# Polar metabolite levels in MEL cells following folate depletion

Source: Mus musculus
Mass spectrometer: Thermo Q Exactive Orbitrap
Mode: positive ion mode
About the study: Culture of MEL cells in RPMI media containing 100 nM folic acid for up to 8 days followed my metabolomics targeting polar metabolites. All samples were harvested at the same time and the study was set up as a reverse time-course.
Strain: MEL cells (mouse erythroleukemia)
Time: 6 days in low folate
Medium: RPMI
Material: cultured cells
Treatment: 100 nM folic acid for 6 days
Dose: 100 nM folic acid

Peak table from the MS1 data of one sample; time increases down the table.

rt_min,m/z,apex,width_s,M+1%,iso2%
10.11,450.019,3.6e5,13,6,-
10.11,491.032,3.3e5,15,28,7
10.11,119.090,3.0e5,530,-,-
10.11,309.129,2.2e5,11,-,-
10.11,282.118,2.2e5,14,-,-
10.11,238.092,1.8e5,18,-,-
10.11,299.100,9.4e4,7,-,-
10.11,465.083,8.7e4,9,-,-
10.11,337.143,8.2e4,16,-,-
10.11,519.179,7.7e4,16,-,-
10.11,263.087,6.7e4,9,-,-
10.11,481.061,6.5e4,9,-,-
10.11,328.125,6.5e4,11,-,-
10.11,394.078,6.2e4,7,-,-
10.11,424.363,5.7e4,7,-,-
10.11,323.002,5.4e4,5,-,-
10.11,279.093,5.3e4,7,-,-
10.11,296.258,5.2e4,7,-,-
10.13,291.130,7.5e4,11,-,-
10.15,450.005,4.3e5,14,29,12
10.15,340.028,3.5e5,35,-,-
10.15,194.118,2.7e5,536,-,-
10.15,814.056,2.5e5,9,-,-
10.15,468.017,2.1e5,14,-,-
10.15,302.063,1.9e5,17,-,-
10.15,284.053,1.7e5,14,-,-
10.15,626.037,1.6e5,11,-,-
10.15,120.065,1.2e5,30,-,-
10.15,124.087,1.2e5,343,-,-
10.15,326.070,1.0e5,11,-,-
10.15,306.075,9.6e4,14,-,-
10.15,393.290,8.3e4,213,-,-
10.15,288.253,6.8e4,7,-,-
10.15,345.140,6.6e4,7,-,-
10.15,285.181,6.0e4,5,-,-
10.17,511.097,7.8e4,11,-,-
10.17,276.166,5.3e4,9,-,-
10.19,361.051,5.0e5,10,-,-
10.19,256.094,3.3e5,22,-,-
10.19,522.136,3.3e5,11,10,-
10.19,249.063,2.5e5,16,-,-
10.19,240.108,2.1e5,18,-,-
10.19,431.384,1.8e5,63,-,-
10.19,250.092,1.4e5,11,-,-
10.19,431.072,1.4e5,10,-,-
10.19,234.108,1.4e5,16,-,-
10.19,234.077,1.0e5,9,-,-
10.19,297.057,7.6e4,11,-,-
10.19,409.183,6.5e4,25,-,-
10.19,444.308,6.5e4,7,-,-
10.19,273.119,6.5e4,11,-,-
10.19,330.060,6.2e4,16,-,-
10.19,358.201,5.7e4,9,-,-
10.19,388.181,5.4e4,7,-,-
10.19,400.255,5.1e4,14,-,-
10.21,310.113,4.1e5,24,15,-
10.23,895.460,2.0e5,9,-,-
10.23,170.096,1.6e5,544,-,-
10.23,172.072,1.3e5,16,-,-
10.23,249.108,1.1e5,11,-,-
10.23,164.055,1.1e5,11,-,-
10.23,761.587,8.7e4,21,-,-
10.23,257.153,7.7e4,11,-,-
10.23,378.071,6.4e4,11,-,-
10.23,339.048,6.4e4,9,-,-
10.23,415.042,6.2e4,62,-,-
10.23,417.048,5.8e4,11,-,-
10.25,377.026,5.0e4,7,-,-
10.27,405.009,5.6e5,13,-,-
10.27,755.140,3.6e5,14,36,-
10.27,273.253,2.6e5,356,-,-
10.27,572.068,2.2e5,11,-,-
10.27,436.342,1.8e5,524,-,-
10.27,428.179,1.3e5,11,14,-
10.27,653.146,1.2e5,16,-,-
10.27,337.041,9.0e4,7,-,-
10.27,300.084,8.0e4,11,-,-
10.27,308.109,7.4e4,16,-,-
10.27,330.263,6.8e4,157,-,-
10.27,265.080,5.7e4,7,-,-
10.27,275.135,5.1e4,9,-,-
10.29,422.036,6.1e5,15,9,6
10.29,292.102,1.9e5,15,-,-
10.29,325.043,1.6e5,10,-,-
10.31,166.071,6.9e5,18,-,-
10.31,205.082,6.3e5,11,-,-
10.31,168.065,2.3e5,16,-,-
10.31,652.053,2.3e5,18,-,-
10.31,181.083,2.1e5,16,-,-
10.31,646.042,1.7e5,14,-,-
10.31,187.080,1.1e5,14,-,-
10.31,252.144,8.4e4,24,-,-
10.31,460.269,7.1e4,90,-,-
10.31,322.017,6.1e4,9,-,-
10.31,257.098,5.4e4,7,-,-
10.32,439.156,5.4e4,9,-,-
10.34,144.066,3.4e5,21,-,-
10.34,274.092,2.3e5,14,-,-
10.34,332.156,1.3e5,16,6,-
10.34,637.136,1.0e5,11,-,-
10.34,188.032,7.9e4,9,-,-
10.34,185.165,7.1e4,44,-,-
10.34,406.013,6.4e4,11,19,-
10.34,336.326,5.7e4,7,-,-
10.34,259.238,5.5e4,48,-,-
10.34,319.124,5.1e4,9,-,-
10.34,251.166,5.0e4,7,-,-
10.38,171.005,2.4e5,14,-,-
10.38,868.137,1.8e5,14,-,-
10.38,814.328,1.1e5,14,-,-
10.38,126.055,1.1e5,21,-,-
10.38,105.110,1.0e5,16,-,-
10.38,237.196,7.3e4,228,-,-
10.38,290.269,6.6e4,62,-,-
10.42,191.066,5.4e5,16,-,-
10.42,282.035,2.8e5,9,-,-
10.42,242.042,9.0e4,9,-,-
10.42,156.150,6.8e4,41,-,-
10.42,86.060,6.8e4,28,-,-
10.42,358.980,5.2e4,35,-,-
10.46,276.119,7.1e5,18,13,-
10.46,365.113,3.9e5,13,17,-
10.46,190.107,3.4e5,203,-,-
10.46,387.094,1.7e5,11,-,-
10.46,492.008,1.6e5,15,-,-
10.46,346.047,1.4e5,16,-,-
10.46,401.060,1.2e5,8,-,-
10.46,284.085,1.0e5,10,-,-
10.46,234.077,8.7e4,25,-,-
10.46,217.191,7.4e4,44,-,-
10.46,493.107,6.6e4,11,-,-
10.46,203.184,5.0e4,16,-,-
10.46,256.075,5.0e4,9,-,-
10.48,513.977,1.1e5,13,15,-
10.48,307.161,1.0e5,16,-,-
10.50,130.159,3.3e5,242,-,-
10.50,245.233,1.1e5,18,-,-
10.50,209.077,8.1e4,35,-,-
10.50,950.760,7.3e4,9,-,-
10.50,210.007,5.3e4,11,-,-
10.51,297.084,1.0e5,13,-,-
10.51,262.151,7.0e4,11,-,-
10.53,137.046,2.4e5,16,-,-
10.53,231.026,1.4e5,18,-,-
10.53,204.134,1.2e5,14,-,-
10.53,156.987,8.4e4,14,-,-
10.53,236.998,8.0e4,12,-,-
10.53,228.071,6.8e4,16,-,-
10.53,277.180,5.2e4,18,-,-
10.55,371.036,1.0e5,13,-,-
10.55,347.167,7.7e4,11,-,-
10.57,241.031,4.8e5,14,-,-
10.57,249.045,4.2e5,14,-,-
10.57,187.071,1.9e5,14,-,-
10.57,255.009,1.9e5,13,-,-
10.57,258.662,1.6e5,28,28,-
10.57,298.079,1.0e5,21,-,-
10.57,245.038,7.6e4,18,-,-
10.57,256.030,7.3e4,20,-,-
10.57,313.143,7.2e4,69,-,-
10.57,174.998,6.5e4,12,-,-
10.57,275.171,5.9e4,11,-,-
10.57,332.045,5.9e4,18,-,-
10.57,263.013,5.7e4,9,-,-
10.57,304.161,5.0e4,12,-,-
10.57,303.177,4.9e4,16,-,-
10.61,232.140,2.9e5,12,-,-
10.61,210.061,2.8e5,28,-,-
10.61,192.050,2.6e5,57,-,-
10.61,235.092,2.0e5,21,-,-
10.61,208.044,1.5e5,14,-,-
10.61,235.056,1.3e5,21,-,-
10.61,289.162,1.2e5,10,-,-
10.61,253.008,8.6e4,18,-,-
10.61,708.512,8.2e4,137,-,-
10.61,251.034,7.7e4,14,-,-
10.61,224.018,7.6e4,9,-,-
10.61,233.027,7.5e4,18,-,-
10.61,253.067,6.5e4,10,-,-
10.61,129.139,5.3e4,9,-,-
10.63,261.155,1.1e5,9,-,-
10.65,186.062,2.7e5,16,-,-
10.65,288.071,2.0e5,15,17,-
10.65,142.026,1.5e5,16,-,-
10.65,222.097,1.0e5,41,-,-
10.65,141.041,8.2e4,18,-,-
10.65,238.092,7.4e4,35,-,-
10.65,248.053,6.1e4,18,-,-
10.65,276.155,5.6e4,9,-,-
10.65,261.144,5.4e4,9,-,-
10.65,364.136,5.0e4,41,-,-
10.69,338.076,4.8e5,12,10,-
10.69,97.028,8.1e4,14,-,-
10.69,213.016,8.1e4,14,-,-
10.69,314.074,7.1e4,10,-,-
10.69,166.046,5.6e4,51,-,-
10.69,103.956,5.5e4,81,-,-
10.71,270.064,2.6e5,14,-,-
10.71,256.102,6.4e4,17,-,-
10.73,221.077,6.1e5,12,-,-
